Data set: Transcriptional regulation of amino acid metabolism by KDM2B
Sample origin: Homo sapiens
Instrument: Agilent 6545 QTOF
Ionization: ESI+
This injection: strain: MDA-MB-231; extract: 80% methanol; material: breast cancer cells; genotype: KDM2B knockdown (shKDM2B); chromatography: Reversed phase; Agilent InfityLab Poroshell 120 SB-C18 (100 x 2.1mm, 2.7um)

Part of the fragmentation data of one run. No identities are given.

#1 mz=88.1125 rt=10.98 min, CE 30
```
peak 56.0502 4
peak 60.0818 3
peak 69.0707 3
peak 70.0657 100
peak 71.0692 2
peak 72.0817 2
peak 72.9988 10
```

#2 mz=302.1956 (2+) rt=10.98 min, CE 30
```
peak 57.0709 13
peak 58.0659 30
peak 69.0707 12
peak 97.0653 26
peak 98.0967 11
peak 116.0711 13
peak 125.0967 16
peak 140.1441 16
peak 158.1170 100
peak 176.1293 12
```

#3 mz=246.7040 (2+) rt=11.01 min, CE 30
```
peak 57.0710 42
peak 58.0660 18
peak 71.7198 8
peak 140.1441 11
peak 181.6357 41
peak 190.6432 100
peak 191.1430 21
peak 241.1398 19
peak 363.2503 13
peak 380.2750 18
```

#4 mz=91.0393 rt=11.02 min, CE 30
```
peak 58.0345 13
peak 59.0309 91
peak 65.0395 6
peak 72.0818 100
peak 73.0461 46
peak 76.0451 8
peak 77.0411 32
```

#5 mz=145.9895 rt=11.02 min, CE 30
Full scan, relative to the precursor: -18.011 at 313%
```
peak 50.6610 56
peak 62.0137 66
peak 66.5204 55
peak 72.8635 57
peak 74.5999 59
peak 86.3910 57
peak 91.2467 63
peak 102.0817 100
peak 129.3979 63
peak 134.4364 58
```

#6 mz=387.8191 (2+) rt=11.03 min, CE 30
```
peak 57.0709 23
peak 58.0660 86
peak 89.0605 12
peak 140.1439 100
peak 222.0774 29
peak 281.2666 11
peak 299.2762 22
peak 331.3018 14
peak 523.3778 26
peak 635.4947 18
```

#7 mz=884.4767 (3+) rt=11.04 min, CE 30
```
peak 201.1232 42
peak 225.1222 59
peak 247.1309 52
peak 1075.5881 49
peak 1140.1189 68
peak 1140.6276 40
peak 1153.6326 83
peak 1154.1143 100
peak 1154.6344 64
peak 1465.8306 44
```

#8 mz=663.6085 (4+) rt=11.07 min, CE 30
```
peak 201.1230 83
peak 225.1227 76
peak 229.1184 56
peak 243.1343 61
peak 247.1274 100
peak 687.7112 70
peak 693.3791 62
peak 841.4260 58
peak 976.5069 57
peak 1154.1207 64
```

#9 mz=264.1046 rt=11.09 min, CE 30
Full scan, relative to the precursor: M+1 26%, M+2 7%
```
peak 58.0660 73
peak 81.0707 52
peak 95.0863 56
peak 101.0603 77
peak 147.1178 55
peak 149.0612 57
peak 165.1271 68
peak 177.1290 77
peak 219.1011 100
peak 229.1446 84
```

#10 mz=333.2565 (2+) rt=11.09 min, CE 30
```
peak 57.0710 16
peak 58.0660 35
peak 123.1165 13
peak 140.1441 34
peak 216.6578 100
peak 217.1579 24
peak 268.1894 8
peak 272.7198 53
peak 273.2203 17
peak 366.2634 9
```

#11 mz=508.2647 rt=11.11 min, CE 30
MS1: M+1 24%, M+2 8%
```
peak 58.0660 3
peak 59.0502 21
peak 117.0919 11
peak 136.0625 3
peak 140.1441 3
peak 156.1539 2
peak 175.1315 2
peak 193.1443 5
peak 194.0818 100
peak 195.0860 8
```

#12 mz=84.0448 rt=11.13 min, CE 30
```
peak 53.0394 1
peak 55.0552 28
peak 56.0503 22
peak 56.9656 1
peak 67.0547 1
peak 71.9531 1
peak 84.0447 100
```

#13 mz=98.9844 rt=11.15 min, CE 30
```
peak 55.0548 1
peak 56.0502 1
peak 58.0295 1
peak 70.0657 1
peak 71.0499 2
peak 80.9746 1
peak 83.0862 1
peak 98.9845 100
```

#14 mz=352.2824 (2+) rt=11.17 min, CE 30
```
peak 57.0709 4
peak 58.0660 93
peak 140.1440 100
peak 141.1467 8
peak 313.1622 4
peak 425.2831 18
peak 451.2988 3
peak 452.2991 7
peak 564.4250 29
peak 565.4310 9
```

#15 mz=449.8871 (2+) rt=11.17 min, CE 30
```
peak 97.0654 9
peak 101.0603 6
peak 124.1126 42
peak 140.1441 100
peak 141.1471 10
peak 508.3748 8
peak 647.5115 16
peak 730.6427 20
peak 731.6388 8
peak 759.6335 14
```

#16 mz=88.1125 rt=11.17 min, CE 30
```
peak 56.0502 4
peak 60.0818 3
peak 68.0504 2
peak 69.0707 3
peak 70.0662 100
peak 71.0499 2
peak 72.0452 3
peak 72.9988 12
```

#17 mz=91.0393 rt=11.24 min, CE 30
```
peak 58.0345 8
peak 59.0309 76
peak 60.9525 7
peak 65.0395 8
peak 66.0516 6
peak 70.0501 19
peak 72.0817 100
peak 73.0462 50
peak 76.0445 6
peak 77.0410 35
```

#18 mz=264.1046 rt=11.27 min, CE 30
```
peak 58.0660 52
peak 71.8785 40
peak 81.0707 48
peak 107.0859 36
peak 109.0658 41
peak 125.0595 44
peak 129.0914 38
peak 140.1425 35
peak 177.1267 100
peak 235.9615 49
```

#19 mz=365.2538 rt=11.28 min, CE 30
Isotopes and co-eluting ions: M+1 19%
```
peak 58.0660 10
peak 140.1440 8
peak 320.1955 100
peak 321.1971 9
```

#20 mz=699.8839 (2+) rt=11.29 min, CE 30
```
peak 129.1025 12
peak 132.1019 11
peak 159.0929 12
peak 169.1328 100
peak 173.1287 12
peak 183.1497 13
peak 197.1283 27
peak 219.1349 20
peak 312.1554 50
peak 970.4927 11
```

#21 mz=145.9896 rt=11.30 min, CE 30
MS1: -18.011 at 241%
```
peak 60.4617 26
peak 69.6068 26
peak 70.5606 100
peak 71.8721 31
peak 110.6956 26
peak 118.9671 33
peak 129.3003 30
peak 129.8851 26
```

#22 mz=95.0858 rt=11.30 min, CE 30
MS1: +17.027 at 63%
```
peak 53.0398 12
peak 55.0552 21
peak 67.0553 61
peak 95.0863 100
```

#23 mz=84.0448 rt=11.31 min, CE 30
```
peak 53.0394 2
peak 55.0552 31
peak 56.0503 23
peak 67.0547 1
peak 71.9525 1
peak 84.0447 100
```

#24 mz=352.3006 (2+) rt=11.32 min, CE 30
```
peak 57.0709 6
peak 58.0660 100
peak 140.1440 93
peak 141.1471 7
peak 313.1990 7
peak 320.1961 17
peak 425.3256 12
peak 452.3382 14
peak 564.4653 25
peak 565.4557 8
```

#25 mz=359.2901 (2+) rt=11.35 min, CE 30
```
peak 57.0710 5
peak 58.0659 87
peak 70.1726 4
peak 140.1439 100
peak 141.1469 8
peak 327.1765 4
peak 439.3046 18
peak 466.3119 8
peak 578.4413 23
peak 579.4496 8
```

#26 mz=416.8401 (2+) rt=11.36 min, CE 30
```
peak 58.0660 83
peak 70.4696 10
peak 140.1440 100
peak 141.1471 7
peak 442.2810 17
peak 554.3974 9
peak 581.4089 39
peak 582.4191 10
peak 693.5417 21
peak 720.5493 15
```

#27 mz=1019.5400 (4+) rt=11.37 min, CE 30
```
peak 416.2118 100
peak 988.5142 62
peak 988.8267 47
peak 1050.5737 48
peak 1083.5864 54
peak 1116.9241 42
peak 1154.2676 46
peak 1260.3290 42
peak 1260.6685 44
peak 1292.6813 52
```

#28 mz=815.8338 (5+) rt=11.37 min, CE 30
```
peak 416.2140 56
peak 709.8754 77
peak 710.1266 68
peak 808.4301 57
peak 812.9402 100
peak 836.4320 77
peak 837.4424 72
peak 865.9628 69
peak 866.2045 58
peak 988.8423 66
```

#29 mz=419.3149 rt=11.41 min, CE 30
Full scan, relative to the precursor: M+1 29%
```
peak 57.0710 43
peak 58.0660 3
peak 71.0864 100
peak 72.0899 3
peak 85.1018 52
peak 97.0654 3
peak 149.0232 85
peak 150.0273 4
peak 167.0331 4
```

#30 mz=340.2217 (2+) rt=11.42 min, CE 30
```
peak 57.0710 9
peak 98.0967 12
peak 113.0603 12
peak 116.0711 15
peak 125.0966 10
peak 158.1173 100
peak 176.1291 10
peak 223.6651 40
peak 224.1671 11
peak 279.7292 25
```

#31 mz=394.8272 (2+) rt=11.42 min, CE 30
```
peak 57.0710 19
peak 58.0660 87
peak 140.1439 100
peak 141.1471 7
peak 209.1174 8
peak 398.2536 17
peak 510.3701 6
peak 537.3939 27
peak 649.5192 23
peak 676.5142 7
```

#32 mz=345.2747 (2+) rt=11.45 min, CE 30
```
peak 58.0660 100
peak 71.1990 5
peak 89.0605 3
peak 117.0738 3
peak 140.1441 95
peak 141.1471 6
peak 411.2724 14
peak 438.2841 6
peak 550.4117 23
peak 551.4169 9
```

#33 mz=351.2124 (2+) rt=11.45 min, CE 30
```
peak 58.0660 22
peak 70.1017 19
peak 72.0818 18
peak 98.0968 29
peak 116.0712 44
peak 140.1441 18
peak 158.1172 96
peak 334.2154 36
peak 544.3128 100
peak 545.3156 27
```

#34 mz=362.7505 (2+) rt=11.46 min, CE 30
```
peak 58.0660 20
peak 97.0654 10
peak 99.0444 10
peak 113.0603 17
peak 116.1078 21
peak 127.0759 9
peak 136.0625 14
peak 140.1441 12
peak 158.1174 100
peak 202.1246 14
```

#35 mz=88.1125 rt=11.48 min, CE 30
```
peak 56.0502 5
peak 60.0818 4
peak 69.0707 4
peak 70.0662 100
peak 71.0499 2
peak 72.0812 3
peak 72.9989 11
```

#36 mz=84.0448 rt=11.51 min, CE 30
```
peak 55.0552 29
peak 55.9211 1
peak 56.0503 23
peak 56.9656 1
peak 64.9391 1
peak 68.0249 1
peak 70.0507 1
peak 71.9531 1
peak 75.0382 1
peak 84.0447 100
```

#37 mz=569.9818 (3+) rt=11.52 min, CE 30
```
peak 175.1183 53
peak 186.0878 34
peak 324.1777 22
peak 342.2013 24
peak 437.2161 32
peak 550.2974 23
peak 647.3487 100
peak 648.3444 34
peak 705.4122 24
peak 797.9597 28
```

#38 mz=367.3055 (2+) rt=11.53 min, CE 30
```
peak 57.0709 4
peak 58.0660 100
peak 71.4023 5
peak 140.1440 98
peak 141.1471 9
peak 160.0431 6
peak 423.3102 6
peak 562.4453 20
peak 563.4455 6
peak 576.4529 8
```

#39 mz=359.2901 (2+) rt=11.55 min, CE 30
```
peak 57.0709 7
peak 58.0659 96
peak 70.1726 4
peak 140.1439 100
peak 141.1469 6
peak 327.1771 6
peak 439.3030 14
peak 466.3127 13
peak 578.4413 23
peak 579.4459 8
```

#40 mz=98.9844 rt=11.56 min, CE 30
```
peak 55.0552 1
peak 71.0499 1
peak 83.0862 1
peak 98.9845 100
```

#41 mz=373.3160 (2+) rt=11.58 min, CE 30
```
peak 57.0710 27
peak 58.0660 95
peak 71.0864 27
peak 75.0266 13
peak 85.1018 16
peak 117.0738 14
peak 140.1441 100
peak 354.2225 15
peak 493.3661 21
peak 605.4807 26
```

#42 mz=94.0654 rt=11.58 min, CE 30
```
peak 53.0394 4
peak 59.8893 2
peak 61.0293 5
peak 67.0552 6
peak 70.0596 12
peak 91.0552 2
peak 94.0657 100
```

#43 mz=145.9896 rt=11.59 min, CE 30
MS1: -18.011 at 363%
```
peak 51.3101 81
peak 60.7032 95
peak 61.0071 89
peak 72.6681 83
peak 72.8659 88
peak 128.2924 100
```

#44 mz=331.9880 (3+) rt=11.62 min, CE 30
```
peak 98.9845 23
peak 117.0736 11
peak 140.1440 100
peak 141.1469 12
peak 299.2772 12
peak 371.8503 15
peak 427.9161 12
peak 603.5526 16
peak 715.6753 23
peak 716.6946 10
```

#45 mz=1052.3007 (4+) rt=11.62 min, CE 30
```
peak 314.1533 77
peak 416.2115 100
peak 1083.2585 47
peak 1154.3043 50
peak 1154.6392 46
peak 1254.6619 43
peak 1260.6687 50
peak 1261.0084 56
peak 1292.6815 52
peak 1293.0342 58
```

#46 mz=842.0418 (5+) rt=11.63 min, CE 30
```
peak 314.1526 100
peak 416.2140 63
peak 838.2015 73
peak 891.4800 51
peak 946.1561 48
peak 988.8423 51
peak 1051.2203 54
peak 1083.5968 51
peak 1116.2533 48
peak 1154.6392 52
```

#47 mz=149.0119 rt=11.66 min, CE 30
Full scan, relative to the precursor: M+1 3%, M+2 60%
```
peak 84.9606 100
peak 98.0995 12
peak 111.0233 14
peak 121.0291 19
```

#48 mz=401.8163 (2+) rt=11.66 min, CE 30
```
peak 57.0708 16
peak 58.0659 81
peak 97.0654 5
peak 140.1440 100
peak 141.1471 9
peak 299.2767 8
peak 412.2323 9
peak 524.3533 7
peak 551.3643 12
peak 663.4925 14
```

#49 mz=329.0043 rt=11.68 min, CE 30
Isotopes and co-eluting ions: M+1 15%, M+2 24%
```
peak 57.0709 5
peak 61.0112 4
peak 71.0863 6
peak 75.0271 15
peak 91.0585 5
peak 93.0374 11
peak 97.1017 4
peak 98.9845 100
peak 174.9927 9
peak 297.0452 4
```

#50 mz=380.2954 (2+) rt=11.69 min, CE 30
```
peak 57.0710 23
peak 58.0660 99
peak 71.0863 24
peak 75.0269 14
peak 85.1019 21
peak 93.0374 10
peak 117.0737 17
peak 135.0833 8
peak 140.1440 100
peak 620.4459 8
```

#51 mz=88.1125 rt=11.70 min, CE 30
```
peak 56.0503 4
peak 60.0818 2
peak 68.0504 2
peak 69.0707 2
peak 70.0662 100
peak 72.0452 2
peak 72.9987 10
```

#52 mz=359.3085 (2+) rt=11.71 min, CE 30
```
peak 57.0710 8
peak 58.0660 97
peak 140.1440 100
peak 141.1471 8
peak 256.2286 4
peak 327.2161 9
peak 439.3403 10
peak 466.3522 12
peak 578.4697 19
peak 579.4745 7
```

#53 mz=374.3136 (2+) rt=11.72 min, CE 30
```
peak 57.0710 12
peak 58.0660 95
peak 71.0864 9
peak 85.1020 7
peak 140.1441 100
peak 141.1473 9
peak 437.3214 9
peak 464.3338 6
peak 576.4561 18
peak 590.4752 9
```

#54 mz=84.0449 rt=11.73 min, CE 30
```
peak 53.0394 1
peak 55.0552 28
peak 56.0503 22
peak 70.0879 4
peak 84.0447 100
```

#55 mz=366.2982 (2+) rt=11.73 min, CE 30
```
peak 57.0709 4
peak 58.0660 88
peak 140.1442 100
peak 141.1472 8
peak 341.1901 8
peak 453.3178 11
peak 454.3258 3
peak 480.3288 13
peak 592.4570 27
peak 593.4578 8
```

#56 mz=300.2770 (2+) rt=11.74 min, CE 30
```
peak 58.0660 100
peak 140.1440 64
peak 263.7340 21
peak 264.2345 8
peak 300.2759 29
peak 348.2848 8
peak 460.4103 62
peak 461.4146 17
peak 486.4250 21
peak 487.4344 8
```

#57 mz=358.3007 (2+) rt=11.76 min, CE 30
```
peak 57.0710 8
peak 58.0660 92
peak 71.0863 5
peak 140.1441 100
peak 141.1470 7
peak 437.3208 13
peak 464.3322 6
peak 576.4561 17
peak 577.4665 6
peak 578.4685 6
```

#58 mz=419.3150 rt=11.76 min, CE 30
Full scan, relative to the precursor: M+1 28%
```
peak 57.0710 45
peak 58.0660 4
peak 71.0864 100
peak 72.0899 2
peak 85.1018 56
peak 97.0654 2
peak 140.1441 3
peak 149.0233 82
peak 150.0273 4
peak 167.0331 3
```

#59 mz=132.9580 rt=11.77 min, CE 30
```
peak 56.9432 6
peak 74.9538 4
peak 88.0223 7
peak 88.9689 4
peak 90.9481 3
peak 93.0708 12
peak 104.9635 7
peak 105.0706 100
peak 106.0737 4
peak 118.9422 4
```

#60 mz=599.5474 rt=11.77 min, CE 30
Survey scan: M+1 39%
```
peak 58.0659 12
peak 140.1438 30
peak 141.1471 1
peak 348.2914 3
peak 460.4180 15
peak 461.4229 1
peak 486.4317 5
peak 487.4217 10
peak 488.4238 2
peak 599.5451 100
```

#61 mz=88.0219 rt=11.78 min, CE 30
```
peak 56.0502 4
peak 60.0818 4
peak 69.0707 6
peak 70.0657 100
peak 72.9988 10
```

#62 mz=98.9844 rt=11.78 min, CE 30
```
peak 55.0552 1
peak 58.0660 1
peak 69.0342 1
peak 71.0499 1
peak 79.0550 1
peak 81.0707 1
peak 83.0862 2
peak 98.9845 100
```

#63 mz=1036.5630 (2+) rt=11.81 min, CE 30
```
peak 228.1346 43
peak 230.1512 47
peak 263.1017 33
peak 280.1291 34
peak 325.1875 58
peak 396.2254 74
peak 414.2386 100
peak 415.2413 33
peak 513.3024 60
peak 715.3968 44
```

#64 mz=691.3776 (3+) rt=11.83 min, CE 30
```
peak 166.0851 63
peak 200.0690 61
peak 228.1313 42
peak 246.0766 100
peak 263.1017 58
peak 280.1291 69
peak 396.2262 67
peak 414.2320 62
peak 513.3024 61
peak 677.3828 40
```

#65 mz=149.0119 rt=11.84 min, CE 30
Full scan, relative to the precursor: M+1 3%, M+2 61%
```
peak 84.9603 100
peak 111.0233 25
```

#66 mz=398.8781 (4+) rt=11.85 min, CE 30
```
peak 140.1431 100
peak 141.1471 12
peak 601.5548 15
peak 602.0589 16
peak 658.1228 11
peak 950.8386 11
peak 1062.9554 18
peak 1063.9421 11
peak 1175.1140 13
peak 1176.1080 10
```

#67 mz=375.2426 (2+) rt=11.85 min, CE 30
```
peak 58.0659 63
peak 83.0495 100
peak 98.0967 7
peak 113.0600 8
peak 116.1075 21
peak 127.0759 7
peak 140.1439 60
peak 141.1468 9
peak 158.1171 71
peak 576.4536 9
```

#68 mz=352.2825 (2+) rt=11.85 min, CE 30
```
peak 57.0709 5
peak 58.0660 84
peak 72.8659 3
peak 140.1440 100
peak 141.1471 7
peak 313.1622 5
peak 425.2914 9
peak 452.3007 8
peak 564.4238 25
peak 565.4169 7
```

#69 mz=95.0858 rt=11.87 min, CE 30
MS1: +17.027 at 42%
```
peak 55.0552 15
peak 67.0553 69
peak 93.0708 17
peak 95.0865 100
```

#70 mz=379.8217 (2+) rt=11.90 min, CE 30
```
peak 57.0710 20
peak 58.0660 88
peak 71.0864 16
peak 85.1017 10
peak 140.1441 100
peak 368.2387 14
peak 480.3652 12
peak 507.3777 24
peak 619.4974 30
peak 620.5106 12
```

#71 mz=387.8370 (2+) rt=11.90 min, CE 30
```
peak 57.0710 11
peak 58.0660 92
peak 89.0605 10
peak 133.0866 9
peak 140.1441 100
peak 281.2666 8
peak 299.2765 21
peak 505.3981 10
peak 603.5071 13
peak 617.5280 12
```

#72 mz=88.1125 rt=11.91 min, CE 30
```
peak 56.0502 3
peak 60.0818 4
peak 68.0504 3
peak 69.0707 3
peak 70.0662 100
peak 71.0692 3
peak 72.0452 3
peak 72.9989 10
```

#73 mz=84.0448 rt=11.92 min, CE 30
```
peak 53.0394 1
peak 55.0552 25
peak 56.0503 22
peak 84.0447 100
```

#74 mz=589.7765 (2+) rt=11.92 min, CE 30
```
peak 86.0969 69
peak 87.0559 17
peak 114.0549 23
peak 136.0758 36
peak 159.0927 100
peak 216.1140 21
peak 244.1082 30
peak 329.1614 15
peak 349.1505 25
peak 542.2352 29
```

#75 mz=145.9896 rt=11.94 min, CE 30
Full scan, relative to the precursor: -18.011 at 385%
```
peak 51.4239 56
peak 61.4621 56
peak 71.3714 89
peak 71.7232 64
peak 73.3866 61
peak 77.4066 60
peak 83.2063 59
peak 91.6772 55
peak 102.0817 100
peak 134.6570 58
```

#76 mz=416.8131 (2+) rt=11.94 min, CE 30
```
peak 58.0661 81
peak 59.0498 11
peak 102.0553 53
peak 140.1441 100
peak 141.1471 10
peak 239.0652 54
peak 374.2433 65
peak 503.3812 14
peak 615.5109 12
peak 642.5210 11
```

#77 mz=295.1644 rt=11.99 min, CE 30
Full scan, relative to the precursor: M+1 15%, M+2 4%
```
peak 73.0403 8
peak 175.1113 3
peak 217.1213 5
peak 235.1318 100
peak 236.1372 7
peak 236.8786 5
peak 254.8877 3
```

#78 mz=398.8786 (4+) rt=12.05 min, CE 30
```
peak 140.1432 100
peak 141.1455 12
peak 601.5500 15
peak 602.0589 11
peak 658.1228 9
peak 950.8386 8
peak 1062.9476 14
peak 1063.9751 11
peak 1175.0758 9
peak 1176.1080 9
```

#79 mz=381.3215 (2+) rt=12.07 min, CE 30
```
peak 57.0709 10
peak 58.0660 90
peak 71.0862 8
peak 117.0737 7
peak 140.1440 100
peak 141.1471 7
peak 451.3340 10
peak 478.3551 11
peak 590.4766 19
peak 604.4901 9
```

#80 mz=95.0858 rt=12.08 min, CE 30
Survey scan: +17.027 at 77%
```
peak 55.0552 18
peak 67.0553 75
peak 70.0924 41
peak 93.0699 14
peak 95.0863 100
```

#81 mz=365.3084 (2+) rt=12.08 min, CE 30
```
peak 57.0710 5
peak 58.0660 92
peak 140.1439 100
peak 141.1471 11
peak 339.2123 5
peak 451.3365 9
peak 452.3372 3
peak 478.3533 9
peak 590.4738 17
peak 591.4813 6
```

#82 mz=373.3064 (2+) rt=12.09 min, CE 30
```
peak 57.0709 17
peak 58.0659 86
peak 71.0863 18
peak 85.1017 12
peak 117.0737 9
peak 140.1440 100
peak 355.2116 9
peak 467.3379 9
peak 494.3457 14
peak 606.4729 21
```

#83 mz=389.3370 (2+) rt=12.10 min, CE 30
```
peak 57.0709 7
peak 58.0660 81
peak 89.0605 5
peak 140.1439 100
peak 141.1465 8
peak 481.3855 4
peak 588.4918 7
peak 602.5076 7
peak 606.5110 6
peak 620.5192 4
```

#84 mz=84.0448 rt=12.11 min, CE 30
```
peak 55.0552 26
peak 56.0503 22
peak 56.9660 1
peak 68.0254 1
peak 71.0005 2
peak 71.9525 1
peak 84.0447 100
```

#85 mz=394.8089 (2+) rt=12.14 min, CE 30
```
peak 57.0709 17
peak 58.0660 86
peak 140.1441 100
peak 141.1471 6
peak 354.2231 12
peak 466.3509 10
peak 493.3551 12
peak 604.5043 6
peak 605.4950 18
peak 606.4827 6
```

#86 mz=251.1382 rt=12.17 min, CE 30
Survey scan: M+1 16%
```
peak 57.0709 2
peak 95.0863 2
peak 98.9845 12
peak 141.0009 2
peak 149.0595 3
peak 163.1127 100
peak 164.1154 4
peak 205.1236 5
peak 219.0488 4
peak 233.1170 3
```

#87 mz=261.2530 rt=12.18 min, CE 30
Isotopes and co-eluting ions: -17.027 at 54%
```
peak 57.0709 51
peak 83.0862 73
peak 121.1011 71
peak 161.1317 96
peak 163.1485 94
peak 179.1176 69
peak 181.1584 100
peak 198.1849 88
peak 216.1959 56
peak 242.1911 74
```

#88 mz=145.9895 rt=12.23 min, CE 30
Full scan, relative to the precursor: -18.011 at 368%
```
peak 65.6371 29
peak 69.9651 100
peak 78.5164 32
peak 81.1365 28
peak 121.6477 33
peak 125.6733 31
```

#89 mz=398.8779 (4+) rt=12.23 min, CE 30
```
peak 140.1431 100
peak 141.1477 10
peak 545.4929 9
peak 601.5499 13
peak 602.0589 9
peak 658.1228 10
peak 1062.9475 14
peak 1063.9751 9
peak 1175.0758 9
peak 1176.1080 8
```

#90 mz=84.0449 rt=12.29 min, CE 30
```
peak 53.0394 1
peak 55.0552 21
peak 56.0503 20
peak 70.8929 1
peak 71.9525 1
peak 84.0455 100
```

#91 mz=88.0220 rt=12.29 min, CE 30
```
peak 56.0502 4
peak 60.0818 4
peak 69.0709 6
peak 70.0662 100
peak 72.9988 9
```

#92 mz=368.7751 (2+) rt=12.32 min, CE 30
```
peak 57.0709 93
peak 58.0660 59
peak 123.1165 15
peak 140.1440 100
peak 230.1805 51
peak 230.6821 9
peak 441.2932 9
peak 459.3523 8
peak 552.4344 17
peak 553.4330 8
```

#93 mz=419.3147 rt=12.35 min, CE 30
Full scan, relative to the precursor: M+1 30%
```
peak 57.0710 43
peak 58.0660 3
peak 71.0864 100
peak 85.1019 51
peak 149.0232 79
peak 150.0273 3
peak 167.0331 3
peak 193.0495 7
peak 237.0759 3
peak 385.0915 5
```

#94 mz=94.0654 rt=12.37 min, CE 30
```
peak 53.0394 4
peak 55.0552 2
peak 61.0293 6
peak 65.0395 3
peak 67.0547 5
peak 77.8757 2
peak 91.0552 3
peak 94.0657 100
```

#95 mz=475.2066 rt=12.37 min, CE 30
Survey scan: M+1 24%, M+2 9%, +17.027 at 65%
```
peak 58.0660 5
peak 59.0498 22
peak 70.0468 8
peak 136.0399 6
peak 140.1441 4
peak 148.0397 12
peak 194.0818 70
peak 195.0834 4
peak 206.0818 100
peak 207.0845 5
```

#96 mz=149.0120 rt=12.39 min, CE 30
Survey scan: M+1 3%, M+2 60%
```
peak 53.0358 16
peak 72.0678 30
peak 84.9604 100
peak 121.0291 18
```

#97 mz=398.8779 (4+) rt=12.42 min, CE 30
```
peak 140.1431 100
peak 141.1465 11
peak 601.5516 17
peak 602.0589 8
peak 657.6218 12
peak 658.1228 9
peak 950.8386 8
peak 1062.9451 13
peak 1063.9692 10
peak 1175.0686 10
```

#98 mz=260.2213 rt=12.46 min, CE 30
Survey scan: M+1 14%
```
peak 57.0709 39
peak 88.0763 28
peak 95.0854 38
peak 109.1014 26
peak 116.0711 40
peak 121.1011 25
peak 137.0965 24
peak 172.1133 29
peak 225.1093 23
peak 260.2184 100
```

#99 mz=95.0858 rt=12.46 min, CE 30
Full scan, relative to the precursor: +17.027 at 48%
```
peak 53.9711 9
peak 55.0552 18
peak 67.0553 63
peak 95.0863 100
```

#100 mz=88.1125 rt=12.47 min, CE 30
```
peak 56.0502 3
peak 60.0818 3
peak 68.0504 2
peak 69.0707 2
peak 70.0657 100
peak 71.0692 3
peak 72.0452 3
peak 72.9987 12
```
